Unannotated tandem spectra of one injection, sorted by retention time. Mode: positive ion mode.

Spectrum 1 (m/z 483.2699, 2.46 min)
m/z & intensidad % \\
83.0861 & 20 \\
149.0709 & 12 \\
167.0814 & 100 \\
168.0850 & 10 \\
249.1594 & 13 \\

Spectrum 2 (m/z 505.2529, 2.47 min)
m/z & intensidad % \\
89.0611 & 4 \\
145.0756 & 3 \\
239.0887 & 100 \\
240.0919 & 12 \\
289.1518 & 25 \\
290.1550 & 5 \\
291.0306 & 13 \\
309.0407 & 31 \\

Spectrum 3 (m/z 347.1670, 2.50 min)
m/z & intensidad % \\
88.0762 & 100 \\
149.0715 & 3 \\
155.0721 & 7 \\
182.1929 & 6 \\
213.1130 & 7 \\
262.1183 & 41 \\
301.1672 & 11 \\

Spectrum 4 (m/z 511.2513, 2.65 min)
m/z & intensidad % \\
511.2514 & 100 \\

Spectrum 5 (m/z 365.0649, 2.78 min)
m/z & intensidad % \\
84.9602 & 8 \\
100.9913 & 7 \\
119.0017 & 17 \\
137.0121 & 7 \\
145.0170 & 11 \\
163.0276 & 100 \\
164.0310 & 6 \\
181.0382 & 26 \\
191.0225 & 96 \\
192.0258 & 5 \\
209.0331 & 15 \\
365.0650 & 30 \\

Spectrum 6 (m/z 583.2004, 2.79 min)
m/z & intensidad % \\
303.0947 & 100 \\
304.0979 & 17 \\

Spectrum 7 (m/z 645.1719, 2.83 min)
m/z & intensidad % \\
119.0017 & 7 \\
145.0169 & 8 \\
163.0276 & 65 \\
164.0311 & 3 \\
181.0381 & 17 \\
191.0225 & 100 \\
192.0260 & 6 \\
209.0330 & 17 \\
365.0652 & 97 \\
366.0685 & 17 \\
383.0757 & 17 \\

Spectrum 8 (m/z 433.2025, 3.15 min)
m/z & intensidad % \\
83.0497 & 7 \\
111.0443 & 15 \\
127.0754 & 5 \\
129.0547 & 4 \\
155.0701 & 100 \\
156.0735 & 10 \\
173.0808 & 20 \\
217.1068 & 15 \\
389.1691 & 7 \\

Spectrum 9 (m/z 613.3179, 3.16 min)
m/z & intensidad % \\
612.3478 & 2 \\
613.3190 & 100 \\

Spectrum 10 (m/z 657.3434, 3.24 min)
m/z & intensidad % \\
656.3828 & 1 \\
657.3453 & 100 \\

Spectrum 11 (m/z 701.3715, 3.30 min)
m/z & intensidad % \\
700.3948 & 1 \\
701.3715 & 100 \\

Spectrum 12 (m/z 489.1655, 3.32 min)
m/z & intensidad % \\
103.0756 & 4 \\
145.0168 & 6 \\
163.0276 & 28 \\
181.0380 & 6 \\
207.0538 & 5 \\
251.0798 & 100 \\
252.0832 & 11 \\
255.0535 & 8 \\
273.0641 & 38 \\
274.0675 & 5 \\
291.0746 & 9 \\
317.0901 & 5 \\
361.1165 & 35 \\
362.1199 & 7 \\
489.1646 & 85 \\

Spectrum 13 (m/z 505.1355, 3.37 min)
m/z & intensidad % \\
103.0758 & 5 \\
116.9650 & 5 \\
123.0919 & 19 \\
149.0710 & 7 \\
155.0704 & 5 \\
160.9918 & 6 \\
167.1178 & 10 \\
176.9869 & 6 \\
178.9999 & 56 \\
227.0357 & 5 \\
245.0104 & 12 \\
245.0468 & 16 \\
266.0493 & 5 \\
267.0519 & 34 \\
271.0260 & 65 \\
272.0288 & 10 \\
288.0285 & 71 \\
289.0356 & 85 \\
290.0383 & 13 \\
306.0391 & 14 \\
315.0526 & 15 \\
333.0675 & 6 \\
355.0826 & 8 \\
376.0823 & 10 \\
377.0888 & 100 \\
378.0916 & 22 \\
379.0944 & 6 \\
505.1366 & 98 \\

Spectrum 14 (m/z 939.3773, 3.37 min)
m/z & intensidad % \\
163.0300 & 7 \\
251.0798 & 48 \\
252.0879 & 3 \\
273.0645 & 21 \\
291.0800 & 4 \\
361.1165 & 22 \\
362.1269 & 5 \\
489.0966 & 4 \\
489.1638 & 100 \\
490.1684 & 24 \\

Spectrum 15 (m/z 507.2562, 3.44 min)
m/z & intensidad % \\
506.2537 & 2 \\
507.2562 & 100 \\

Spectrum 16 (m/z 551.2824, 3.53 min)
m/z & intensidad % \\
550.2819 & 2 \\
551.2824 & 100 \\

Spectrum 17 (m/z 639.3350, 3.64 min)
m/z & intensidad % \\
331.1312 & 1 \\
639.3347 & 100 \\

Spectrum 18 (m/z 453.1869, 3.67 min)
m/z & intensidad % \\
83.0497 & 6 \\
89.0602 & 7 \\
111.0443 & 16 \\
127.0755 & 4 \\
129.0547 & 5 \\
155.0702 & 79 \\
156.0735 & 8 \\
173.0808 & 43 \\
174.0842 & 4 \\
175.0501 & 9 \\
175.0863 & 3 \\
193.0971 & 4 \\
199.0964 & 4 \\
217.1069 & 33 \\
218.1103 & 4 \\
219.0762 & 100 \\
220.0795 & 14 \\
237.0867 & 14 \\
261.1330 & 27 \\
262.1365 & 4 \\
263.1023 & 4 \\
281.1130 & 7 \\
325.1394 & 3 \\
435.1750 & 5 \\
437.2375 & 3 \\
453.1866 & 9 \\

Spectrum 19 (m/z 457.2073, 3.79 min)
m/z & intensidad % \\
83.0860 & 3 \\
89.0602 & 4 \\
103.0756 & 8 \\
123.0917 & 22 \\
149.0708 & 100 \\
150.0745 & 9 \\
163.1227 & 5 \\
166.0972 & 5 \\
167.0813 & 22 \\
175.0499 & 8 \\
189.1022 & 5 \\
192.0765 & 4 \\
193.0606 & 5 \\
207.1126 & 17 \\
233.0917 & 19 \\
315.1446 & 6 \\
323.1133 & 11 \\
341.1238 & 16 \\
342.1267 & 4 \\
355.1760 & 9 \\
358.1497 & 4 \\
381.1551 & 6 \\
399.1657 & 33 \\
400.1689 & 9 \\
457.2038 & 22 \\

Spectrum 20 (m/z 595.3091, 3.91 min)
m/z & intensidad % \\
595.3088 & 100 \\

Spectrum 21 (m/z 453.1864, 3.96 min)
m/z & intensidad % \\
83.0497 & 5 \\
89.0602 & 3 \\
111.0443 & 15 \\
129.0547 & 4 \\
155.0701 & 55 \\
156.0735 & 5 \\
173.0808 & 30 \\
174.0842 & 3 \\
175.0502 & 8 \\
217.1069 & 28 \\
218.1102 & 4 \\
219.0762 & 100 \\
220.0795 & 15 \\
237.0866 & 11 \\
261.1329 & 18 \\
263.1023 & 4 \\
281.1127 & 7 \\
325.1389 & 4 \\
435.1752 & 5 \\
453.1859 & 7 \\

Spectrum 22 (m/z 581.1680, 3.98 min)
m/z & intensidad % \\
145.0168 & 4 \\
155.0701 & 8 \\
163.0276 & 24 \\
181.0382 & 5 \\
207.0540 & 5 \\
251.0798 & 100 \\
252.0831 & 10 \\
255.0534 & 7 \\
259.1074 & 5 \\
273.0641 & 24 \\
291.0746 & 4 \\
317.0899 & 5 \\
361.1165 & 60 \\
362.1197 & 11 \\
581.1669 & 16 \\

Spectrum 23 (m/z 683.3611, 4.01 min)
m/z & intensidad % \\
155.0700 & 1 \\
683.3607 & 100 \\

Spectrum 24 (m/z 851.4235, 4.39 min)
m/z & intensidad % \\
89.0603 & 1 \\
111.0456 & 1 \\
155.0723 & 2 \\
156.0759 & 1 \\
173.0808 & 1 \\
217.1070 & 1 \\
219.0795 & 1 \\
851.4236 & 100 \\

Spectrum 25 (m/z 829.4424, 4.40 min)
m/z & intensidad % \\
83.0497 & 6 \\
87.0446 & 5 \\
89.0602 & 30 \\
109.0651 & 4 \\
111.0443 & 18 \\
127.0755 & 5 \\
129.0548 & 4 \\
133.0860 & 15 \\
137.0598 & 9 \\
155.0702 & 100 \\
156.0736 & 8 \\
173.0809 & 38 \\
174.0842 & 4 \\
181.0858 & 5 \\
199.0964 & 7 \\
217.1070 & 28 \\
218.1104 & 3 \\
261.1331 & 14 \\
305.1591 & 4 \\
389.1805 & 9 \\
433.2065 & 8 \\
477.2328 & 6 \\

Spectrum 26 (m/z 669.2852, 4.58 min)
m/z & intensidad % \\
83.0497 & 7 \\
89.0602 & 6 \\
101.0600 & 3 \\
107.0706 & 3 \\
111.0443 & 20 \\
127.0755 & 5 \\
129.0547 & 5 \\
155.0702 & 100 \\
156.0735 & 9 \\
173.0809 & 39 \\
175.0502 & 3 \\
199.0965 & 4 \\
201.0656 & 3 \\
217.1069 & 39 \\
218.1102 & 5 \\
219.0762 & 52 \\
220.0795 & 7 \\
237.0867 & 6 \\
261.1331 & 12 \\
263.1022 & 5 \\
281.1130 & 6 \\
325.1389 & 4 \\
389.1803 & 16 \\
390.1833 & 3 \\
433.2064 & 10 \\
435.1747 & 4 \\
477.2324 & 5 \\
669.2838 & 6 \\

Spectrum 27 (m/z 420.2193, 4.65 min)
m/z & intensidad % \\
83.0497 & 18 \\
101.0601 & 16 \\
111.0443 & 57 \\
112.0477 & 24 \\
113.0494 & 7 \\
127.0753 & 7 \\
129.0547 & 32 \\
130.0580 & 12 \\
147.0652 & 7 \\
155.0702 & 100 \\
156.0736 & 64 \\
157.0753 & 46 \\
158.0780 & 6 \\
173.0809 & 76 \\
174.0842 & 56 \\
175.0858 & 49 \\
176.0890 & 8 \\
183.1018 & 6 \\
217.1070 & 34 \\
218.1104 & 35 \\
219.1121 & 40 \\
220.1149 & 7 \\
229.1331 & 6 \\
346.1574 & 9 \\
347.1596 & 27 \\
348.1625 & 9 \\
375.1923 & 5 \\
420.2198 & 21 \\

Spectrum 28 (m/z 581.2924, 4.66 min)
m/z & intensidad % \\
89.0602 & 8 \\
103.0769 & 15 \\
111.0443 & 7 \\
133.0860 & 5 \\
145.0736 & 6 \\
147.1035 & 4 \\
155.0701 & 25 \\
173.0833 & 11 \\
217.1069 & 9 \\
225.0427 & 9 \\
226.0469 & 4 \\
259.1118 & 3 \\
293.1370 & 28 \\
294.1403 & 6 \\
337.0883 & 3 \\
337.1267 & 54 \\
338.1302 & 11 \\
363.1063 & 7 \\
381.1165 & 27 \\
382.1195 & 6 \\
389.1796 & 4 \\
437.2149 & 15 \\
438.2195 & 5 \\
463.1934 & 4 \\
481.2054 & 35 \\
482.2083 & 10 \\
565.2822 & 6 \\
581.2936 & 100 \\

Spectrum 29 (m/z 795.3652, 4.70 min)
m/z & intensidad % \\
83.0497 & 6 \\
111.0442 & 20 \\
127.0754 & 3 \\
129.0546 & 5 \\
155.0701 & 100 \\
156.0734 & 8 \\
173.0807 & 54 \\
174.0841 & 5 \\
193.0970 & 4 \\
199.0961 & 4 \\
217.1068 & 41 \\
218.1103 & 5 \\
259.1073 & 10 \\
261.1330 & 4 \\
345.1540 & 4 \\
389.1801 & 14 \\
390.1837 & 3 \\
433.2062 & 22 \\
434.2095 & 5 \\
649.3062 & 5 \\

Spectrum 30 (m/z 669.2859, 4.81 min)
m/z & intensidad % \\
83.0496 & 7 \\
89.0601 & 4 \\
101.0600 & 3 \\
107.0704 & 4 \\
111.0442 & 21 \\
127.0753 & 4 \\
129.0546 & 4 \\
155.0700 & 100 \\
156.0734 & 9 \\
173.0807 & 41 \\
174.0840 & 4 \\
175.0503 & 4 \\
199.0964 & 4 \\
217.1067 & 44 \\
218.1100 & 5 \\
219.0761 & 68 \\
220.0794 & 10 \\
237.0866 & 6 \\
261.1328 & 18 \\
263.1022 & 6 \\
281.1127 & 10 \\
325.1388 & 8 \\
389.1799 & 21 \\
390.1831 & 5 \\
433.2062 & 11 \\
435.1744 & 8 \\
477.2318 & 4 \\
669.2858 & 8 \\

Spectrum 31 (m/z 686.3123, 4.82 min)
m/z & intensidad % \\
83.0496 & 6 \\
89.0602 & 4 \\
107.0704 & 4 \\
111.0442 & 19 \\
127.0754 & 4 \\
129.0547 & 4 \\
155.0701 & 100 \\
156.0734 & 9 \\
173.0807 & 41 \\
174.0841 & 4 \\
199.0965 & 4 \\
217.1068 & 49 \\
218.1103 & 6 \\
219.0761 & 75 \\
220.0794 & 9 \\
237.0865 & 8 \\
261.1328 & 21 \\
263.1021 & 6 \\
281.1126 & 13 \\
325.1389 & 8 \\
389.1800 & 23 \\
390.1834 & 6 \\
391.1469 & 5 \\
433.2064 & 13 \\
435.1747 & 10 \\
477.2323 & 8 \\
669.2855 & 19 \\
670.2884 & 9 \\

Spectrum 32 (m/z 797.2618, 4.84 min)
m/z & intensidad % \\
155.0701 & 7 \\
163.0276 & 9 \\
251.0799 & 87 \\
252.0831 & 7 \\
255.0535 & 5 \\
273.0641 & 21 \\
291.0747 & 5 \\
317.0905 & 6 \\
361.1166 & 100 \\
362.1199 & 17 \\
471.1534 & 23 \\
472.1570 & 6 \\
577.2175 & 4 \\

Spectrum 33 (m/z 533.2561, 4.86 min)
m/z & intensidad % \\
83.0497 & 15 \\
89.0602 & 18 \\
101.0601 & 10 \\
103.0757 & 20 \\
111.0443 & 33 \\
127.0754 & 77 \\
128.0802 & 5 \\
129.0545 & 11 \\
133.0876 & 11 \\
147.1035 & 7 \\
155.0701 & 100 \\
156.0760 & 8 \\
173.0808 & 63 \\
174.0869 & 6 \\
199.0992 & 5 \\
217.1068 & 50 \\
218.1132 & 6 \\
255.1266 & 7 \\
261.1371 & 7 \\
299.1541 & 5 \\
343.1805 & 7 \\
389.1882 & 8 \\
433.2148 & 6 \\
471.2307 & 5 \\

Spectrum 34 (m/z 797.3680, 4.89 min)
m/z & intensidad % \\
83.0497 & 8 \\
111.0443 & 23 \\
127.0755 & 4 \\
129.0547 & 5 \\
149.0709 & 10 \\
155.0702 & 100 \\
156.0734 & 10 \\
173.0807 & 24 \\
175.0501 & 8 \\
175.0870 & 4 \\
193.0971 & 18 \\
213.1019 & 10 \\
215.1178 & 4 \\
217.1069 & 23 \\
231.1125 & 20 \\
241.0968 & 8 \\
259.1074 & 59 \\
260.1108 & 10 \\
261.1337 & 4 \\
285.1230 & 4 \\
303.1336 & 15 \\
347.1592 & 4 \\
365.1701 & 8 \\
389.1803 & 4 \\
433.2062 & 7 \\
475.2062 & 7 \\
519.2336 & 5 \\
797.3689 & 10 \\

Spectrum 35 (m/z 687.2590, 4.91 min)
m/z & intensidad % \\
101.0612 & 1 \\
103.0766 & 1 \\
111.0457 & 1 \\
149.0731 & 1 \\
155.0702 & 3 \\
173.0808 & 1 \\
217.1067 & 1 \\
219.0801 & 1 \\
251.0807 & 1 \\
273.0687 & 1 \\
291.0806 & 1 \\
361.1232 & 1 \\
489.1733 & 1 \\
643.2415 & 1 \\
687.2620 & 100 \\

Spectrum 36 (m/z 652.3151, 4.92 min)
m/z & intensidad % \\
83.0497 & 10 \\
111.0443 & 21 \\
112.0476 & 7 \\
127.0754 & 5 \\
129.0546 & 3 \\
155.0701 & 100 \\
156.0734 & 48 \\
157.0750 & 20 \\
173.0807 & 22 \\
174.0840 & 10 \\
175.0859 & 6 \\
217.1068 & 22 \\
218.1102 & 14 \\
219.1120 & 9 \\
607.2853 & 4 \\
652.3142 & 9 \\

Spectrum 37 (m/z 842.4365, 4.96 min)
m/z & intensidad % \\
83.0497 & 7 \\
89.0602 & 10 \\
111.0443 & 18 \\
127.0754 & 4 \\
129.0546 & 4 \\
133.0859 & 4 \\
137.0596 & 5 \\
155.0701 & 100 \\
156.0734 & 9 \\
173.0807 & 36 \\
174.0841 & 3 \\
199.0963 & 5 \\
217.1068 & 27 \\
218.1103 & 3 \\
261.1329 & 8 \\
389.1802 & 6 \\
433.2063 & 6 \\
693.3318 & 3 \\
825.4102 & 7 \\
826.4142 & 4 \\

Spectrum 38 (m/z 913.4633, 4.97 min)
m/z & intensidad % \\
83.0497 & 7 \\
89.0602 & 14 \\
101.0600 & 3 \\
111.0443 & 19 \\
127.0755 & 5 \\
129.0546 & 4 \\
133.0859 & 7 \\
137.0596 & 6 \\
155.0701 & 100 \\
156.0734 & 9 \\
173.0807 & 33 \\
199.0963 & 5 \\
217.1068 & 26 \\
261.1329 & 9 \\
389.1800 & 5 \\
433.2064 & 6 \\

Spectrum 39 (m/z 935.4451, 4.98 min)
m/z & intensidad % \\
155.0701 & 2 \\
251.0836 & 1 \\
935.4448 & 100 \\

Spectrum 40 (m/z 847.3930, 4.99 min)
m/z & intensidad % \\
155.0701 & 2 \\
200.2371 & 12 \\
201.2441 & 1 \\
847.3923 & 100 \\

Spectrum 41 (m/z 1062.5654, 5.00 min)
m/z & intensidad % \\
83.0497 & 6 \\
87.0445 & 3 \\
89.0602 & 20 \\
109.0650 & 4 \\
111.0443 & 18 \\
127.0754 & 5 \\
129.0546 & 5 \\
133.0859 & 10 \\
137.0596 & 9 \\
155.0701 & 100 \\
156.0734 & 8 \\
173.0807 & 37 \\
174.0840 & 3 \\
181.0856 & 5 \\
199.0963 & 7 \\
217.1068 & 26 \\
261.1329 & 12 \\
389.1802 & 5 \\
433.2063 & 5 \\

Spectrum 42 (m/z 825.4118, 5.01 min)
m/z & intensidad % \\
83.0497 & 7 \\
89.0602 & 8 \\
99.0444 & 14 \\
111.0443 & 16 \\
127.0754 & 4 \\
129.0547 & 5 \\
133.0860 & 4 \\
137.0597 & 4 \\
155.0702 & 100 \\
156.0735 & 8 \\
173.0808 & 32 \\
199.0963 & 3 \\
217.1069 & 30 \\
261.1331 & 9 \\
389.1806 & 6 \\
433.2065 & 12 \\
649.3059 & 3 \\

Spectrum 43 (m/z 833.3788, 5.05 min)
m/z & intensidad % \\
83.0497 & 10 \\
101.0601 & 6 \\
111.0443 & 45 \\
112.0476 & 3 \\
123.0805 & 4 \\
127.0755 & 4 \\
129.0547 & 16 \\
147.0651 & 4 \\
147.0803 & 3 \\
155.0702 & 100 \\
156.0735 & 8 \\
173.0808 & 43 \\
174.0841 & 3 \\
175.0751 & 5 \\
185.0807 & 3 \\
199.0963 & 4 \\
217.1069 & 34 \\
218.1104 & 4 \\
229.1069 & 12 \\
389.1801 & 7 \\
433.2064 & 10 \\
833.3769 & 42 \\

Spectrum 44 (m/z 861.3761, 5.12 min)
m/z & intensidad % \\
83.0497 & 6 \\
107.0705 & 8 \\
111.0443 & 25 \\
129.0546 & 6 \\
149.0709 & 34 \\
155.0701 & 100 \\
156.0735 & 9 \\
173.0808 & 25 \\
175.0504 & 5 \\
175.0866 & 8 \\
193.0970 & 31 \\
213.1019 & 5 \\
217.1069 & 32 \\
219.0762 & 45 \\
220.0793 & 5 \\
231.1126 & 7 \\
241.0968 & 9 \\
259.1074 & 32 \\
261.1333 & 6 \\
281.1128 & 6 \\
303.1336 & 8 \\
321.1447 & 6 \\
347.1596 & 6 \\
365.1702 & 27 \\
366.1736 & 5 \\
433.2062 & 11 \\
581.2704 & 5 \\
861.3748 & 6 \\

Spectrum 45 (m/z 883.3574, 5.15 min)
m/z & intensidad % \\
83.0499 & 3 \\
111.0443 & 7 \\
127.0770 & 2 \\
129.0545 & 2 \\
149.0729 & 1 \\
155.0702 & 44 \\
156.0754 & 1 \\
173.0808 & 17 \\
217.1067 & 16 \\
219.0762 & 14 \\
261.1375 & 4 \\
263.1065 & 2 \\
325.1448 & 1 \\
345.1594 & 1 \\
389.1803 & 5 \\
433.2064 & 7 \\
605.2932 & 2 \\
649.3152 & 1 \\
709.3137 & 2 \\
717.2991 & 1 \\
735.3091 & 2 \\
883.3572 & 100 \\

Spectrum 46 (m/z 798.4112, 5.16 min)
m/z & intensidad % \\
83.0497 & 6 \\
89.0602 & 4 \\
111.0443 & 15 \\
127.0754 & 3 \\
129.0547 & 4 \\
137.0615 & 6 \\
155.0702 & 100 \\
156.0758 & 8 \\
173.0808 & 29 \\
199.0994 & 4 \\
217.1068 & 29 \\
261.1331 & 13 \\
389.1800 & 7 \\
433.2065 & 14 \\
434.2094 & 3 \\
477.2334 & 5 \\
605.2798 & 3 \\
649.3069 & 8 \\
693.3322 & 13 \\
694.3358 & 5 \\

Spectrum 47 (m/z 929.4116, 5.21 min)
m/z & intensidad % \\
83.0496 & 6 \\
89.0601 & 3 \\
107.0706 & 4 \\
111.0443 & 19 \\
127.0754 & 4 \\
129.0546 & 4 \\
155.0701 & 100 \\
156.0734 & 8 \\
173.0807 & 29 \\
199.0964 & 3 \\
217.1068 & 38 \\
218.1101 & 4 \\
219.0761 & 44 \\
220.0794 & 5 \\
261.1329 & 8 \\
263.1023 & 4 \\
281.1127 & 6 \\
325.1388 & 4 \\
389.1801 & 7 \\
433.2064 & 16 \\
434.2099 & 4 \\
435.1734 & 4 \\
649.3054 & 6 \\

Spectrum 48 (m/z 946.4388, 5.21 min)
m/z & intensidad % \\
83.0496 & 6 \\
89.0601 & 3 \\
107.0705 & 4 \\
111.0442 & 18 \\
127.0753 & 4 \\
129.0546 & 4 \\
155.0701 & 100 \\
156.0734 & 9 \\
173.0807 & 30 \\
199.0964 & 4 \\
217.1068 & 40 \\
218.1101 & 5 \\
219.0761 & 43 \\
220.0794 & 5 \\
261.1327 & 9 \\
263.1022 & 5 \\
281.1126 & 7 \\
325.1388 & 4 \\
389.1798 & 6 \\
433.2062 & 19 \\
434.2094 & 4 \\
435.1738 & 5 \\
649.3057 & 9 \\
650.3097 & 3 \\
929.4116 & 4 \\

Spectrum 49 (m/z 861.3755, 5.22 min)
m/z & intensidad % \\
83.0496 & 7 \\
107.0705 & 8 \\
111.0442 & 24 \\
149.0708 & 42 \\
155.0701 & 100 \\
156.0734 & 9 \\
173.0807 & 32 \\
175.0502 & 8 \\
175.0865 & 9 \\
193.0969 & 33 \\
213.1019 & 11 \\
215.1177 & 6 \\
217.1068 & 43 \\
219.0761 & 46 \\
220.0794 & 6 \\
231.1124 & 8 \\
241.0966 & 7 \\
255.1333 & 6 \\
259.1073 & 40 \\
260.1108 & 6 \\
261.1330 & 9 \\
281.1131 & 6 \\
303.1335 & 7 \\
323.1133 & 11 \\
365.1701 & 30 \\
366.1735 & 6 \\
433.2062 & 19 \\
581.2697 & 7 \\

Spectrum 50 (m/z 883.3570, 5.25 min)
m/z & intensidad % \\
83.0503 & 1 \\
89.0607 & 1 \\
111.0444 & 4 \\
149.0730 & 3 \\
155.0701 & 25 \\
156.0756 & 1 \\
173.0807 & 8 \\
193.0995 & 1 \\
199.0990 & 1 \\
217.1104 & 8 \\
219.0798 & 9 \\
261.1346 & 3 \\
389.1873 & 3 \\
433.2060 & 3 \\
558.2279 & 1 \\
561.2598 & 1 \\
605.2889 & 1 \\
709.3308 & 1 \\
735.3107 & 2 \\
883.3568 & 100 \\

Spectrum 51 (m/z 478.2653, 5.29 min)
m/z & intensidad % \\
83.0497 & 9 \\
89.0611 & 11 \\
99.0455 & 5 \\
100.0524 & 11 \\
101.0601 & 47 \\
103.0769 & 5 \\
111.0444 & 23 \\
127.0755 & 38 \\
128.0804 & 4 \\
129.0562 & 7 \\
133.0873 & 5 \\
147.0820 & 4 \\
155.0702 & 100 \\
156.0759 & 10 \\
173.0809 & 33 \\
199.0993 & 3 \\
200.1067 & 5 \\
208.1015 & 11 \\
217.1067 & 31 \\
218.1138 & 4 \\
255.1224 & 6 \\
261.1341 & 6 \\
316.1561 & 5 \\
317.1654 & 5 \\
343.1802 & 3 \\
349.1945 & 5 \\
389.1807 & 6 \\
433.2065 & 36 \\

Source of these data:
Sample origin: Homo sapiens
Acquired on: Q Exactive
Study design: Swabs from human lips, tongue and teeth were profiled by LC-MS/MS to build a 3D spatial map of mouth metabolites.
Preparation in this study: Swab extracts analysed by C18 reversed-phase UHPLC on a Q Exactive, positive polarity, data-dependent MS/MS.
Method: C18 RP-UHPLC, Q Exactive, positive mode
Material: mouth swab
Data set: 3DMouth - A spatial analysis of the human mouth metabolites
